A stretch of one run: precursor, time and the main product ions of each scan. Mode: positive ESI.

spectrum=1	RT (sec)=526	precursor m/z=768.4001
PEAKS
132.099 = 999
164.007 = 390
184.074 = 352
581.247 = 347
627.536 = 196
168.062 = 194
637.307 = 176
638.299 = 175
659.283 = 163
625.511 = 151

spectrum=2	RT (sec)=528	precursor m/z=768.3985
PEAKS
132.099 = 999
184.072 = 465
86.093 = 313
133.102 = 269
637.306 = 257
627.528 = 194
581.245 = 176
638.307 = 173
130.094 = 167
628.549 = 128

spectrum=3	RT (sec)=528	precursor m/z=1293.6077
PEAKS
654.331 = 999
637.307 = 606
655.332 = 350
638.309 = 340
659.287 = 254
656.337 = 237
977.948 = 170
639.308 = 164
978.458 = 142
1291.662 = 135

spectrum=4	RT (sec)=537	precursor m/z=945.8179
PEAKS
560.499 = 999
221.173 = 893
250.179 = 626
561.505 = 495
408.307 = 471
266.174 = 442
222.176 = 329
251.185 = 225
407.272 = 219
562.518 = 197

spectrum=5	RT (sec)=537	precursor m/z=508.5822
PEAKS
508.583 = 999
125.065 = 148
128.075 = 115
438.733 = 114
124.084 = 109
258.278 = 106
116.076 = 105
285.266 = 105
125.092 = 103
459.376 = 103

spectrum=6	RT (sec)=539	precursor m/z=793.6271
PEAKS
184.072 = 999
185.076 = 176
250.179 = 116
221.171 = 106
494.563 = 77
111.078 = 72
94.024 = 70
457.333 = 69
186.078 = 68
405.331 = 67

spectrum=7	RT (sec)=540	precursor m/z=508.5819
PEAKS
508.586 = 999
184.076 = 188
258.278 = 174
415.345 = 172
256.263 = 169
309.279 = 128
140.813 = 125
282.314 = 114
280.992 = 110
101.064 = 105

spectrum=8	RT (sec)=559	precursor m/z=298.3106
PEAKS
298.313 = 999
102.090 = 256
188.065 = 142
257.281 = 142
105.070 = 131
109.101 = 131
111.079 = 129
144.133 = 129
56.044 = 125
256.259 = 125

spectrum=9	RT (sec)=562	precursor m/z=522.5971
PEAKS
522.597 = 999
270.314 = 48
271.319 = 38
520.577 = 37
260.162 = 37
268.298 = 35
96.088 = 33
270.281 = 33
99.117 = 29
135.084 = 29

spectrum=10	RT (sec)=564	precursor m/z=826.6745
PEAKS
184.073 = 999
628.602 = 169
264.269 = 142
822.635 = 121
646.619 = 118
647.627 = 106
305.982 = 101
282.280 = 85
630.605 = 83
808.659 = 73

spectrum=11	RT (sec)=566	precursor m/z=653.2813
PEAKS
264.268 = 999
597.219 = 936
265.269 = 619
598.228 = 450
653.284 = 438
409.064 = 418
282.275 = 404
541.150 = 401
352.996 = 389
542.159 = 289

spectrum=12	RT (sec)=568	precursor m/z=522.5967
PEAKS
522.596 = 999
270.315 = 43
520.584 = 41
264.267 = 34
201.163 = 26
330.863 = 22
425.397 = 22
427.998 = 21
506.532 = 21
238.256 = 21

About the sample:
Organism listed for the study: Pseudomonas aeruginosa group
MS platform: maXis
Study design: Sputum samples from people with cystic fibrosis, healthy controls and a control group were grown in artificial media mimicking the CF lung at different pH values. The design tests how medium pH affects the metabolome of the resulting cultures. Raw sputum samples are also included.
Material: sputum culture in artificial CF medium
Setting: pH 6
Health: cystic fibrosis
Data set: WinCF pH Experiments
